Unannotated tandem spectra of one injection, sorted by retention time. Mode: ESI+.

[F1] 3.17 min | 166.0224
TOP, above 50% of base peak: [120.0301]
HIGH, 20-50%: [84.9204, 121.0337]
MID, 5-20%: [139.0698, 79.0128, 125.9301, 147.9799, 81.0311]
LOW, below 5%: [103.0040, 148.9989]

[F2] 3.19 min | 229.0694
TOP, above 50% of base peak: [229.0687]
MID, 5-20%: [153.0360, 181.0280, 211.0144, 126.0403, 147.8807, 151.0860, 151.9213, 204.9108, 141.0157, 164.9789, 211.0611, 183.0794, 199.9168, 140.0434, 200.9373, 204.8951, 142.9416]

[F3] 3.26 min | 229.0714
TOP, above 50% of base peak: [229.0701]
MID, 5-20%: [181.0262, 187.0537, 183.0716]
LOW, below 5%: [204.0674, 159.9907, 87.0615, 126.0255, 112.0047, 159.0490, 84.0427, 172.9691, 204.8769, 184.0652, 210.0730, 128.0538, 183.9509, 197.9045]

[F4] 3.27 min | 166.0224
TOP, above 50% of base peak: [120.0324]
HIGH, 20-50%: [84.9207, 166.0228]
MID, 5-20%: [111.0700, 138.0744, 96.0410, 121.0346, 143.9406, 151.9951, 139.0663]
LOW, below 5%: [129.9823, 139.0323, 148.9966, 125.9349, 138.0540, 161.9461, 109.0306, 94.9975]

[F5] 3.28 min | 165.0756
TOP, above 50% of base peak: [120.0309]
HIGH, 20-50%: [84.9221, 96.0375]
MID, 5-20%: [138.0747, 102.9266, 111.0682, 82.0298, 103.0072, 97.0607, 124.9310, 95.0444, 165.0737, 139.0715, 125.9335, 137.0396, 121.0481, 130.9918, 143.9409]

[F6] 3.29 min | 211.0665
TOP, above 50% of base peak: [211.0652]
HIGH, 20-50%: [86.0584]
MID, 5-20%: [183.0791]
LOW, below 5%: [138.0780, 154.0180, 177.9651, 153.9993, 156.0190, 135.0331, 133.0118, 100.0315, 97.0609, 123.0691, 192.0247, 98.0178, 155.0218, 158.9431, 184.0831]

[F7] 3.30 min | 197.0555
TOP, above 50% of base peak: [197.0565]
HIGH, 20-50%: [98.0170]
MID, 5-20%: [169.0695, 154.0154, 170.0717]
LOW, below 5%: [104.0231, 134.9900, 192.9092, 128.9357, 137.0135, 121.0103, 133.9597, 172.8802, 125.0630, 95.0178, 136.0191, 141.0716]

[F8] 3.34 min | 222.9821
TOP, above 50% of base peak: [208.9274, 191.9288, 190.9273, 102.9083, 209.9341, 196.8902, 222.9807, 104.9958]
HIGH, 20-50%: [213.9177, 218.9359, 171.9436, 134.8861, 180.8801, 194.9465, 152.9444, 118.9488, 199.8902, 206.9582]

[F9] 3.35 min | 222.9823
TOP, above 50% of base peak: [222.9794, 208.9338, 206.9548]
HIGH, 20-50%: [152.9671, 123.0334, 205.0321, 218.9350]
MID, 5-20%: [208.2519, 150.9668, 159.9227, 201.0026, 198.9263, 207.9631, 175.0182, 209.9301, 108.9802, 197.9045, 190.9213]

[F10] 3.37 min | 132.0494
TOP, above 50% of base peak: [86.0583, 132.0495]
HIGH, 20-50%: [116.0237]
MID, 5-20%: [98.0133, 115.9541, 90.9081, 123.0254]

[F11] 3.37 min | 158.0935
TOP, above 50% of base peak: [158.0921]
MID, 5-20%: [102.0460, 155.9736, 147.0034, 130.0706, 145.9790, 90.9369, 74.8928, 118.8926, 111.0231, 142.9053]
LOW, below 5%: [149.0368]

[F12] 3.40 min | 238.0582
TOP, above 50% of base peak: [238.0572, 178.0580]
HIGH, 20-50%: [148.0203]
MID, 5-20%: [136.0537, 179.0650, 225.9882, 137.0424, 120.0480, 218.0119, 156.9680, 157.9044, 178.9288]
LOW, below 5%: [114.9061, 122.0420, 160.9949, 197.0465, 213.9847, 120.0289]

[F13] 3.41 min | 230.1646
TOP, above 50% of base peak: [230.1653]
MID, 5-20%: [181.0336, 183.0801, 213.1573, 168.9762, 84.0085, 184.0433, 175.9998]
LOW, below 5%: [211.0659, 203.0456]

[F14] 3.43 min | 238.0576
TOP, above 50% of base peak: [178.0583, 238.0606]
MID, 5-20%: [136.0568, 148.0173, 110.0524, 137.0430, 121.0419, 94.9340, 176.9653, 109.0193, 179.0587, 196.0582, 149.0213, 150.0627]
LOW, below 5%: [209.9998, 117.0264, 119.0334, 167.0254]

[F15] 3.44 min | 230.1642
TOP, above 50% of base peak: [230.1653]
MID, 5-20%: [193.9184, 181.0294, 212.0636, 213.0446, 131.0174, 186.9839, 184.0329, 125.0210, 130.8318]
LOW, below 5%: [211.0348, 170.8361, 212.1622, 151.8844]

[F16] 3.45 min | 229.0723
TOP, above 50% of base peak: [229.0741]
MID, 5-20%: [183.0844, 181.0343, 109.9020, 189.9052, 209.9838, 181.0118, 129.9949, 178.9900, 186.8542]
LOW, below 5%: [133.8891, 118.0381, 213.1744, 123.0639, 170.0381]

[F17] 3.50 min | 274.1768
TOP, above 50% of base peak: [274.1790]
HIGH, 20-50%: [255.1580]
MID, 5-20%: [254.1561, 150.9836, 86.0587, 88.0353, 236.9675, 80.9107, 233.0417]
LOW, below 5%: [204.9664, 177.9475, 101.0286, 212.8774, 104.0280, 212.9751, 91.0157, 190.8229, 217.0152]

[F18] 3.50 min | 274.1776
TOP, above 50% of base peak: [274.1803]
HIGH, 20-50%: [255.1594]
MID, 5-20%: [254.1537, 84.0056, 122.0591, 100.0320, 111.0718, 215.0437, 241.9701, 255.1941, 212.8445, 122.0373, 263.0562, 233.0381, 241.8773, 254.9764, 228.0879, 251.0430]

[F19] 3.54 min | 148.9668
TOP, above 50% of base peak: [148.9670]
MID, 5-20%: [131.9919, 111.0746, 120.9785, 139.9805, 121.9784, 133.0533, 90.8628, 128.0045, 92.9786, 123.0415, 104.9635, 84.0078, 131.8756]
LOW, below 5%: [113.9188]

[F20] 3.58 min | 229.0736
TOP, above 50% of base peak: [229.0732]
MID, 5-20%: [183.0861, 129.0514, 181.0347, 186.8993, 138.0766, 84.0427]
LOW, below 5%: [125.0553, 91.9383, 211.0257, 86.0596, 90.9074, 184.0493, 220.9203, 141.9038, 203.0242, 89.0199, 188.9671]

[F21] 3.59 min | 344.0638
TOP, above 50% of base peak: [209.0202, 181.0303]
HIGH, 20-50%: [116.0244, 229.0376]
MID, 5-20%: [201.0575, 268.8479, 199.0394, 136.0159, 197.0641, 227.0220, 266.9008, 300.9475, 118.0392, 215.0678, 329.2097, 141.0110, 84.0108, 219.0324]

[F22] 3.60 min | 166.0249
TOP, above 50% of base peak: [120.0337]
HIGH, 20-50%: [84.9236]
MID, 5-20%: [166.0252, 102.9268, 130.9997, 125.9375, 103.0125, 121.0413, 139.0719, 107.0064, 137.0548, 148.9712]
LOW, below 5%: [153.0080, 149.0069, 110.9230, 121.0262, 130.9516, 161.9467]

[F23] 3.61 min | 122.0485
TOP, above 50% of base peak: [105.0268]
MID, 5-20%: [122.0483, 106.0294]
LOW, below 5%: [94.0022, 118.8965, 88.9630]

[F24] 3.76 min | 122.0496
TOP, above 50% of base peak: [105.0277]
HIGH, 20-50%: [122.0487]
MID, 5-20%: [106.0322]
LOW, below 5%: [103.0101, 109.1425, 96.0067]

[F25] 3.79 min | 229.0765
TOP, above 50% of base peak: [229.0760]
MID, 5-20%: [181.0313, 208.0107, 165.0322, 188.9069]
LOW, below 5%: [125.0240, 146.9098, 169.9704, 86.0579, 153.0238, 188.0591, 170.0296, 211.0308, 223.9249, 76.8937]

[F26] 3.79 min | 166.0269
TOP, above 50% of base peak: [120.0340]
HIGH, 20-50%: [84.9235]
MID, 5-20%: [166.0271, 121.0382, 121.0202, 93.0326, 123.0477, 132.0047, 80.0257]

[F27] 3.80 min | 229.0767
TOP, above 50% of base peak: [229.0789]
MID, 5-20%: [182.9158, 125.0229, 183.0876, 114.0447, 181.0366, 141.0244, 170.9294, 113.0453, 147.0520, 148.0313, 222.9523, 144.9280, 204.8934, 115.0449, 176.9432, 209.9631, 211.0388]

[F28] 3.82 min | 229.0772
TOP, above 50% of base peak: [229.0758]
MID, 5-20%: [136.0140, 153.9480, 156.2001, 208.0046, 145.9281, 83.0588, 183.0679, 204.8981, 181.0338, 125.0282, 87.0636]
LOW, below 5%: [156.0179]

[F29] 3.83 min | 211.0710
TOP, above 50% of base peak: [211.0720]
MID, 5-20%: [86.0582]
LOW, below 5%: [183.0868, 165.0457, 195.0197, 88.9108, 127.9713, 140.0915, 87.0652, 114.0437, 156.0184, 185.0865, 153.9939, 174.9663, 154.0207, 164.9234, 164.9463, 98.0252]

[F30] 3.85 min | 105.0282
TOP, above 50% of base peak: [105.0293]
HIGH, 20-50%: [103.0133, 79.0206]
MID, 5-20%: [92.9612, 76.9992]

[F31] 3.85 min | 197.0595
TOP, above 50% of base peak: [197.0591]
MID, 5-20%: [154.0188, 98.0205, 153.0825, 169.0725, 137.0205, 150.0355, 86.0225, 120.0380, 115.9111, 141.0874, 146.9439, 192.9362]
LOW, below 5%: [172.8921]

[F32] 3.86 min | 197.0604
TOP, above 50% of base peak: [197.0628]
HIGH, 20-50%: [154.0167]
MID, 5-20%: [98.0204, 169.0706, 155.0163, 97.0503, 137.0083]

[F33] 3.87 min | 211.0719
TOP, above 50% of base peak: [211.0727]
MID, 5-20%: [86.0599, 183.0818, 194.0512]
LOW, below 5%: [184.0927, 185.9614, 125.9434, 180.0161, 158.9716, 134.9146, 87.0631, 152.0182, 108.0386, 150.9837, 154.0171, 195.0094, 114.0485, 127.9339]

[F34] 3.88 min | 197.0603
TOP, above 50% of base peak: [197.0597]
MID, 5-20%: [124.0688, 163.0937, 141.0862, 147.0216, 95.0100]
LOW, below 5%: [125.9166, 166.9657, 183.0192, 174.9086, 136.8297, 117.8908]

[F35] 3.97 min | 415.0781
TOP, above 50% of base peak: [119.0406]
MID, 5-20%: [135.0287, 120.0429, 107.0437]
LOW, below 5%: [91.0152, 133.0136, 129.0055, 147.0029, 281.0487, 131.0153, 388.7258]

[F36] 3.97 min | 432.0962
TOP, above 50% of base peak: [119.0413]
HIGH, 20-50%: [135.0323]
MID, 5-20%: [281.0455, 129.0077, 202.9113, 390.9084, 300.0013, 415.0741, 136.0341, 142.9666, 120.0424, 232.8293, 285.0179, 112.0088, 125.0882, 147.0093, 259.7875, 287.0095]

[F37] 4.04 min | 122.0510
TOP, above 50% of base peak: [105.0295]
HIGH, 20-50%: [122.0527]
MID, 5-20%: [79.0199, 106.0311, 103.0137]
LOW, below 5%: [111.9990, 95.0089, 105.8955]

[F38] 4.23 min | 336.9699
TOP, above 50% of base peak: [336.9705]
MID, 5-20%: [331.0101, 303.0324, 335.0435, 298.9648, 188.8539, 206.9858, 290.0148, 112.9864, 238.9813, 334.9881, 281.3349, 300.9946, 229.9687, 274.0451, 159.9465, 187.9973, 225.9927]

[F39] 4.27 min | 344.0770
TOP, above 50% of base peak: [209.0243]
HIGH, 20-50%: [229.0439, 326.0772]
MID, 5-20%: [181.0331, 201.0604, 102.0158, 118.0423, 342.3685, 302.9753, 231.9120, 143.9480, 236.9320, 163.0255, 116.0277, 215.0691, 261.9533, 305.0322, 173.9796]

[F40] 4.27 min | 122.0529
TOP, above 50% of base peak: [105.0310]
MID, 5-20%: [122.0536, 106.0336]
LOW, below 5%: [103.0156, 104.0198, 104.9519]

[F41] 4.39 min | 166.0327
TOP, above 50% of base peak: [120.0383]
HIGH, 20-50%: [102.9322, 84.9249, 143.9494]
MID, 5-20%: [103.0171, 121.0382, 147.9964, 132.0052, 146.9914, 125.9417, 86.9400]

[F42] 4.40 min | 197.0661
TOP, above 50% of base peak: [197.0642]
HIGH, 20-50%: [154.0201]
MID, 5-20%: [169.0780, 98.0225, 178.9899, 134.9821, 165.0150, 101.0248, 142.0964, 74.8993, 154.8897]
LOW, below 5%: [153.0816, 172.9239, 190.9095]

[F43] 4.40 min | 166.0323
TOP, above 50% of base peak: [120.0410]
HIGH, 20-50%: [84.9253, 125.9433, 121.0403]
MID, 5-20%: [143.9536, 160.9048, 103.0141, 81.9284, 97.9549, 126.0338, 100.9559, 123.0299]
LOW, below 5%: [117.9921]

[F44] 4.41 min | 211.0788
TOP, above 50% of base peak: [211.0762]
MID, 5-20%: [86.0624, 114.0519, 183.0862, 155.0985]
LOW, below 5%: [98.0228, 134.9506, 147.8972, 164.9147, 139.0832, 192.0424]

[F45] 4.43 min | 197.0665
TOP, above 50% of base peak: [197.0664]
MID, 5-20%: [98.0233, 169.0768, 154.0280, 188.9109, 170.9161, 194.9758]
LOW, below 5%: [180.0482, 119.9994, 151.9302, 123.0375, 180.9669, 169.0455, 126.0383, 195.0501, 167.0242]

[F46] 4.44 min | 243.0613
TOP, above 50% of base peak: [243.0625]
MID, 5-20%: [120.0362, 84.9229, 154.0290]

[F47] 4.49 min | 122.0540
TOP, above 50% of base peak: [105.0326]
HIGH, 20-50%: [122.0537]
MID, 5-20%: [79.0220]
LOW, below 5%: [106.0368, 87.9908]

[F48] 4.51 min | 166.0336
TOP, above 50% of base peak: [120.0394]
HIGH, 20-50%: [84.9277, 166.0330]
MID, 5-20%: [143.9486, 107.0124, 121.0455, 151.9729, 161.9503]
LOW, below 5%: [101.9986, 145.0043, 149.0809, 93.0340, 79.0158, 149.0114, 162.9525, 148.9640, 102.9346, 150.9839]

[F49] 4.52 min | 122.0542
TOP, above 50% of base peak: [105.0318]
HIGH, 20-50%: [122.0553]
MID, 5-20%: [79.0202]
LOW, below 5%: [103.0164, 106.0346]

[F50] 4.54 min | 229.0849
TOP, above 50% of base peak: [229.0872]
MID, 5-20%: [214.0170, 131.9213, 181.0386, 111.0061, 215.9731, 84.0083, 85.0128, 86.0631, 160.9796, 95.0461, 115.9238, 183.0525, 209.9519, 130.9595, 206.9886, 196.8987]

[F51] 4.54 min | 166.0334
TOP, above 50% of base peak: [120.0400]
HIGH, 20-50%: [166.0340, 143.9498, 84.9275]
MID, 5-20%: [80.9998, 154.0097, 107.0090, 103.0117, 139.0777, 148.9682, 124.0299, 149.0286]
LOW, below 5%: [161.9621]

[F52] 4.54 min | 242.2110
TOP, above 50% of base peak: [242.2102]
MID, 5-20%: [120.0374, 153.1065, 184.0445, 181.0319, 148.0285, 84.0476, 97.0631, 148.9233, 198.9494, 197.0654]

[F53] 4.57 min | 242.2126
TOP, above 50% of base peak: [242.2123]
MID, 5-20%: [223.0335, 85.0665, 216.9688, 118.0137, 141.0401, 183.1040, 225.0915, 179.8540, 196.0900, 218.9297]
LOW, below 5%: [162.9502, 140.0460, 166.9716, 216.8544, 230.1819]

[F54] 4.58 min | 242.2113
TOP, above 50% of base peak: [242.2108]
HIGH, 20-50%: [85.0698]
MID, 5-20%: [120.0406, 197.0760, 225.8746, 176.9627, 220.9851, 160.9140, 194.9477, 74.9002, 154.0360, 237.9437, 80.9167, 225.0724, 225.0496, 226.1128]
LOW, below 5%: [114.9939, 196.9523]

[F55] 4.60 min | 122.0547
TOP, above 50% of base peak: [105.0330]
HIGH, 20-50%: [122.0554]
MID, 5-20%: [106.0335, 79.0219]
LOW, below 5%: [103.0124, 95.0143, 104.0155, 80.0242]

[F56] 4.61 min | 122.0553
TOP, above 50% of base peak: [105.0325]
HIGH, 20-50%: [122.0558]
MID, 5-20%: [106.0366]
LOW, below 5%: [103.0205, 79.0224]

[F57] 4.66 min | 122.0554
TOP, above 50% of base peak: [105.0325]
HIGH, 20-50%: [122.0557]
MID, 5-20%: [106.0350]
LOW, below 5%: [79.0238, 77.0064, 103.0169]

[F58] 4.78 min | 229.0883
TOP, above 50% of base peak: [229.0908]
MID, 5-20%: [183.0939, 182.0471, 211.0891, 161.0502, 224.0919, 181.0484]
LOW, below 5%: [154.0170, 184.1000, 188.9216, 95.0528, 186.9054, 192.8509, 115.9944, 128.0300]

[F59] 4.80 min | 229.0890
TOP, above 50% of base peak: [229.0888]
MID, 5-20%: [183.0927, 181.0375, 216.0139, 219.0713]
LOW, below 5%: [207.0457, 216.8486, 129.0604, 175.9061, 213.9884, 189.8315, 114.0447, 154.0576, 84.0121, 110.0418, 111.9482, 204.9316, 196.0733]

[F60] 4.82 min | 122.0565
TOP, above 50% of base peak: [105.0337]
HIGH, 20-50%: [122.0565]
MID, 5-20%: [79.0241, 103.0194]
LOW, below 5%: [95.0158, 104.9839, 113.9235]

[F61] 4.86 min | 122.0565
TOP, above 50% of base peak: [105.0342]
HIGH, 20-50%: [122.0563]
MID, 5-20%: [106.0430, 103.0185]
LOW, below 5%: [79.0269]

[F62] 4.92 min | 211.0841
TOP, above 50% of base peak: [211.0836]
HIGH, 20-50%: [98.0258]
MID, 5-20%: [138.0864, 155.1072, 86.0627, 136.0042, 154.0243, 169.0200, 115.0508, 194.0587, 114.0487]
LOW, below 5%: [183.0958, 193.0118]

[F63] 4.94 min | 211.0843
TOP, above 50% of base peak: [211.0834]
MID, 5-20%: [86.0647, 183.0969, 98.0286, 154.0259, 114.0195, 141.0289, 167.1092]
LOW, below 5%: [82.9912, 138.0755, 206.8965, 178.8116, 118.9629, 194.0260, 148.9715, 195.0344, 146.9577, 136.8855]

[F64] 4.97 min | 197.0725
TOP, above 50% of base peak: [197.0722]
MID, 5-20%: [170.0905, 98.0246, 109.0631, 170.9497, 163.9507, 190.1895, 154.0437, 168.0200, 119.9088, 154.0260, 175.9770, 100.0411, 115.9187]

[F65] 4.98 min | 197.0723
TOP, above 50% of base peak: [197.0729]
MID, 5-20%: [120.9499, 170.0537, 169.0811, 98.0281, 133.9298, 181.0897, 153.0180, 160.9747, 152.9786, 151.9363, 171.0451, 135.0499]
LOW, below 5%: [168.0253, 131.9560, 178.9253, 174.9320, 120.9028]

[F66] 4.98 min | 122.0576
TOP, above 50% of base peak: [105.0346]
MID, 5-20%: [106.0389, 122.0572, 103.0229]
LOW, below 5%: [106.0053]

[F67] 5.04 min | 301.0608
TOP, above 50% of base peak: [301.0584]
MID, 5-20%: [170.9619, 145.9128, 259.0454, 91.0207, 86.0654, 131.0132, 158.9832, 96.9967, 271.0409, 274.9972, 276.0960, 283.1755, 90.9443, 265.1827, 161.0492, 193.0573, 255.3035]

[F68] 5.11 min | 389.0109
TOP, above 50% of base peak: [224.9816]
HIGH, 20-50%: [223.0066, 298.9792]
MID, 5-20%: [167.0094, 206.9782, 208.9542, 225.9853, 190.9469, 226.9571, 224.0047, 282.9550, 280.9752, 225.0399, 268.9067, 299.9816, 181.8924, 268.1453, 355.9746]

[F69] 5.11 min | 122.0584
TOP, above 50% of base peak: [105.0361]
HIGH, 20-50%: [122.0577]
MID, 5-20%: [79.0241, 103.0218, 106.0317]
LOW, below 5%: [98.9682, 120.0387]

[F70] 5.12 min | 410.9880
TOP, above 50% of base peak: [410.9874]
MID, 5-20%: [298.0130, 150.9012, 409.0779, 170.0006, 196.9575]
LOW, below 5%: [148.9206, 322.8503, 154.0037, 287.8870, 224.9933, 258.7360, 278.9619, 406.9009, 200.9531, 248.9596, 337.9731, 98.9587]

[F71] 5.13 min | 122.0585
TOP, above 50% of base peak: [105.0355]
HIGH, 20-50%: [122.0604]
MID, 5-20%: [79.0247, 106.0401]
LOW, below 5%: [96.9974, 95.0157, 97.9550, 103.0201, 117.9088]

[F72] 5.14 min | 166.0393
TOP, above 50% of base peak: [120.0440]
HIGH, 20-50%: [84.9306]
MID, 5-20%: [166.0408, 125.9489, 109.9750, 95.9529, 131.9833, 79.0281, 121.0266, 131.0037]
LOW, below 5%: [126.9291, 121.0440, 108.9915, 161.9588, 74.9032, 149.0150, 149.0281]

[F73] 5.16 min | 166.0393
TOP, above 50% of base peak: [120.0419]
MID, 5-20%: [166.0370, 84.9297, 149.0200, 102.9357, 121.0461, 119.9203, 105.0331, 163.0170, 121.0291, 125.9473]
LOW, below 5%: [161.9613, 120.0658, 151.9330, 150.9958, 108.9415, 148.9665, 122.1280]

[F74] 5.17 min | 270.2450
TOP, above 50% of base peak: [270.2432]
MID, 5-20%: [80.9191, 104.9790, 164.0000, 228.1727, 241.9660, 175.9516, 211.1509, 237.1344, 226.7655, 172.0883, 234.0483, 171.9150, 252.0071, 233.1645, 170.8534, 198.0896, 203.9621]

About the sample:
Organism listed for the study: Homo sapiens
MS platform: maXis
Preparation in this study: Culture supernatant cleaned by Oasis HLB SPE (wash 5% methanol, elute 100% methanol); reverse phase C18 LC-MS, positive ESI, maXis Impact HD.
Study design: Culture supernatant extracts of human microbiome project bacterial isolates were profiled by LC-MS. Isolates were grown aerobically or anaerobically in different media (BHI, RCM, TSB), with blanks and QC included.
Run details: material: culture supernatant; method: C18 reverse phase, positive ESI, maXis Impact HD; setting: aerobic; extract: SPE, 100% methanol elution; strain: Enterococcus faecalis R712; medium: tryptic soy broth
Dataset: HMP cultures full set
